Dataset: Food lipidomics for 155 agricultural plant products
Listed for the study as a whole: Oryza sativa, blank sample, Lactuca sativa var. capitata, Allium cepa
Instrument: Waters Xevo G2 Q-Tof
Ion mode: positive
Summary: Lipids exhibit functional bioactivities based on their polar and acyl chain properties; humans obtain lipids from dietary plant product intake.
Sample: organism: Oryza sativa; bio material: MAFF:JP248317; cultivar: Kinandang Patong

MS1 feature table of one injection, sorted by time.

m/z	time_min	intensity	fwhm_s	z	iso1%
428.3777	4.57	1.0e3	13	-	-
244.1553	4.60	8.4e2	16	-	-
187.1264	4.60	7.5e2	9	-	-
155.1048	4.63	8.4e2	19	-	-
157.0883	4.63	7.9e2	17	-	-
229.1462	4.65	1.1e3	29	-	-
449.3408	4.65	8.5e2	13	-	-
197.1157	4.65	6.8e2	23	-	-
144.9830	4.65	6.4e2	17	-	-
255.1232	4.65	5.9e2	11	-	-
215.1279	4.68	7.9e2	41	-	-
444.4086	4.68	7.1e2	17	-	-
211.1377	4.70	1.1e3	11	-	-
776.5887	4.70	9.6e2	11	-	-
139.0434	4.70	9.3e2	8	-	-
225.1123	4.70	8.8e2	13	-	-
646.5353	4.73	1.1e3	5	-	-
205.0878	4.73	1.0e3	12	-	-
245.1422	4.73	7.7e2	15	-	-
267.1548	4.73	7.6e2	16	-	-
241.1453	4.73	7.0e2	20	-	-
115.0726	4.73	6.0e2	8	-	-
127.0768	4.75	7.5e2	6	-	-
185.0840	4.75	6.4e2	10	-	-
540.5377	4.76	1.7e3	5	-	-
211.0941	4.76	6.0e2	17	-	-
253.1458	4.78	7.3e2	18	-	-
654.5559	4.78	6.7e2	8	-	-
624.5405	4.78	6.7e2	8	-	-
429.2366	4.78	6.5e2	6	-	-
239.1267	4.78	6.1e2	17	-	-
261.1481	4.78	6.0e2	8	-	-
141.0904	4.79	1.2e3	7	-	-
123.0809	4.79	1.1e3	61	-	-
561.4890	4.82	1.1e3	5	-	-
754.6174	4.83	1.1e3	5	-	-
395.3594	4.83	1.0e3	7	-	-
399.3504	4.83	1.0e3	6	-	-
568.5821	4.83	6.4e2	3	-	-
773.6249	4.84	1.2e3	6	-	-
225.1123	4.84	7.9e2	7	-	-
129.1049	4.85	9.5e2	8	-	-
589.4249	4.85	7.2e2	6	-	-
255.1535	4.85	6.6e2	6	-	-
262.1656	4.85	6.5e2	54	-	-
227.1982	4.85	6.3e2	10	-	-
429.3701	4.86	1.0e3	7	-	-
209.1174	4.86	8.9e2	5	-	-
229.1087	4.88	8.4e2	5	-	-
151.0926	4.88	7.7e2	5	-	-
449.3454	4.88	7.2e2	8	-	-
269.2466	4.88	7.2e2	9	-	-
188.9536	4.90	1.3e3	5	-	-
195.0649	4.90	1.3e3	11	-	-
260.1502	4.90	9.1e2	68	-	-
1179.8716	4.90	8.4e2	4	-	-
269.1341	4.90	7.7e2	6	-	-
371.3185	4.90	6.3e2	17	-	-
578.4448	4.90	6.0e2	6	-	-
800.6226	4.91	1.7e3	8	-	-
604.4478	4.91	1.3e3	4	-	-
603.4483	4.91	1.2e3	14	-	-
395.3696	4.92	1.6e3	6	-	-
810.6055	4.92	1.6e3	6	-	-
791.6388	4.92	1.5e3	9	-	-
629.4587	4.92	9.3e2	7	-	-
801.6375	4.92	8.9e2	8	-	-
810.5973	4.94	1.7e3	8	-	-
429.3772	4.94	7.8e2	8	-	-
297.2391	4.94	7.1e2	16	-	-
635.4202	4.97	1.2e3	9	-	-
255.1579	4.97	1.1e3	6	-	-
129.1012	4.97	9.3e2	21	-	-
750.6255	4.99	2.0e3	7	-	-
705.5834	4.99	1.7e3	6	-	-
677.5672	4.99	1.2e3	6	-	-
577.4322	4.99	1.0e3	12	-	-
201.1125	4.99	9.4e2	20	-	-
723.4148	4.99	7.0e2	7	-	-
634.4165	5.02	1.6e3	10	-	-
649.5510	5.02	1.5e3	9	-	-
558.5135	5.02	1.2e3	9	-	-
246.1623	5.02	1.1e3	12	-	-
722.5856	5.02	1.0e3	9	-	-
137.0953	5.02	1.0e3	12	-	-
193.1401	5.02	7.0e2	11	-	-
195.1371	5.02	6.5e2	13	-	-
169.0861	5.05	1.9e3	88	-	-
213.1130	5.05	8.1e2	32	-	-
205.0907	5.05	6.8e2	10	-	-
195.1318	5.05	5.9e2	12	-	-
151.0967	5.07	1.2e3	53	-	-
393.2893	5.07	7.9e2	15	-	-
271.1556	5.07	6.5e2	41	-	-
243.1230	5.07	6.3e2	17	-	-
171.0982	5.07	5.9e2	12	-	-
589.4771	5.09	2.0e3	6	-	-
395.3631	5.09	9.0e2	9	-	-
237.1727	5.09	8.3e2	9	-	-
778.6523	5.09	7.7e2	8	-	-
191.1813	5.12	1.6e3	6	-	-
245.2268	5.12	1.6e3	6	-	-
205.1958	5.12	1.2e3	6	-	-
288.1844	5.12	1.1e3	5	-	-
217.1958	5.12	1.0e3	5	-	-
399.3464	5.12	8.8e2	12	-	-
183.1380	5.12	8.4e2	6	-	-
103.1103	5.12	8.0e2	21	-	-
1196.9028	5.12	7.1e2	8	-	-
820.6262	5.15	1.4e3	5	-	-
239.1305	5.15	7.5e2	8	-	-
231.2080	5.15	6.9e2	6	-	-
141.0910	5.15	6.5e2	6	-	-
177.0539	5.15	6.2e2	25	-	-
171.1033	5.16	8.2e2	15	-	-
157.0855	5.16	6.3e2	17	-	-
229.1429	5.17	1.2e3	24	-	-
788.5936	5.17	1.1e3	8	-	-
928.7606	5.19	7.7e2	7	-	-
615.3831	5.19	6.9e2	5	-	-
760.5804	5.21	1.7e3	12	-	-
197.1191	5.21	7.5e2	9	-	-
213.1510	5.21	7.0e2	31	-	-
274.1652	5.21	6.7e2	28	-	-
129.1010	5.23	1.2e3	7	-	-
591.4418	5.26	1.1e3	16	-	-
274.1639	5.26	8.7e2	28	-	-
167.1021	5.26	7.8e2	11	-	-
411.3946	5.29	8.9e2	8	-	-
725.4286	5.32	1.1e3	5	-	-
753.6449	5.32	1.1e3	7	-	-
724.6057	5.32	1.0e3	8	-	-
139.0761	5.32	6.8e2	13	-	-
636.8070	5.32	6.1e2	5	-	-
625.5325	5.35	1.2e3	13	-	-
119.0907	5.35	8.4e2	16	-	-
946.7692	5.35	6.5e2	16	-	-
786.5960	5.38	1.2e3	4	1	70
655.6080	5.39	6.0e2	4	-	-
251.1861	5.41	1.4e3	98	-	-
828.6541	5.41	9.2e2	7	-	-
818.6598	5.41	8.7e2	8	-	-
603.5245	5.41	7.9e2	10	-	-
209.1192	5.41	5.9e2	9	-	-
662.5698	5.42	1.1e3	10	-	-
269.1402	5.42	6.9e2	18	-	-
428.3768	5.42	6.8e2	32	-	-
608.4717	5.42	6.5e2	10	-	-
788.6279	5.44	1.4e3	10	-	-
883.6474	5.44	9.9e2	4	-	-
195.1219	5.44	7.4e2	6	-	-
760.5837	5.45	8.5e2	5	-	-
245.1414	5.45	6.9e2	12	-	-
904.7535	5.46	1.4e3	6	1	46
444.3976	5.46	8.1e2	3	-	-
111.0919	5.46	6.8e2	7	-	-
157.0869	5.48	1.0e3	13	-	-
255.1596	5.48	7.1e2	17	-	-
607.4746	5.49	1.6e3	3	-	-
253.1436	5.50	7.2e2	11	-	-
293.1754	5.50	6.8e2	2	-	-
600.5512	5.50	5.9e2	3	-	-
569.5246	5.50	5.9e2	3	-	-
318.1873	5.51	6.5e2	4	-	-
787.5912	5.51	6.4e2	5	-	-
188.9575	5.52	1.7e3	29	-	-
420.3234	5.52	1.5e3	19	-	-
171.1499	5.52	1.2e3	23	-	-
371.3098	5.52	6.4e2	2	-	-
427.3772	5.52	1.9e3	37	-	-
171.0999	5.52	1.2e3	9	-	-
205.0867	5.52	9.9e2	23	-	-
411.3986	5.52	8.9e2	4	-	-
195.1389	5.52	6.9e2	22	-	-
129.1023	5.53	1.4e3	17	-	-
225.1076	5.53	8.5e2	5	-	-
593.4648	5.55	1.1e3	5	1	60
399.3436	5.55	1.0e3	24	-	-
338.3398	5.55	6.8e2	6	-	-
828.6460	5.55	6.1e2	9	-	-
1186.0167	5.57	1.2e3	5	-	-
601.5319	5.57	1.0e3	6	-	-
195.1234	5.57	9.8e2	10	-	-
684.1886	5.57	8.8e2	7	-	-
1181.0549	5.57	8.1e2	5	1	105
239.1270	5.57	6.7e2	7	-	-
657.6312	5.58	1.3e3	4	-	-
1196.0553	5.58	1.1e3	4	-	-
668.5908	5.58	7.6e2	8	-	-
314.2796	5.58	6.1e2	9	-	-
728.6394	5.60	2.0e3	7	-	-
229.1425	5.60	1.0e3	17	-	-
848.6594	5.61	1.2e3	6	-	-
683.6116	5.61	1.1e3	8	-	-
199.0974	5.61	7.5e2	11	-	-
949.7823	5.61	6.4e2	7	-	-
129.1042	5.63	1.3e3	13	-	-
786.5997	5.63	1.3e3	15	1	27
846.6974	5.63	1.0e3	5	-	-
171.1343	5.63	6.9e2	10	-	-
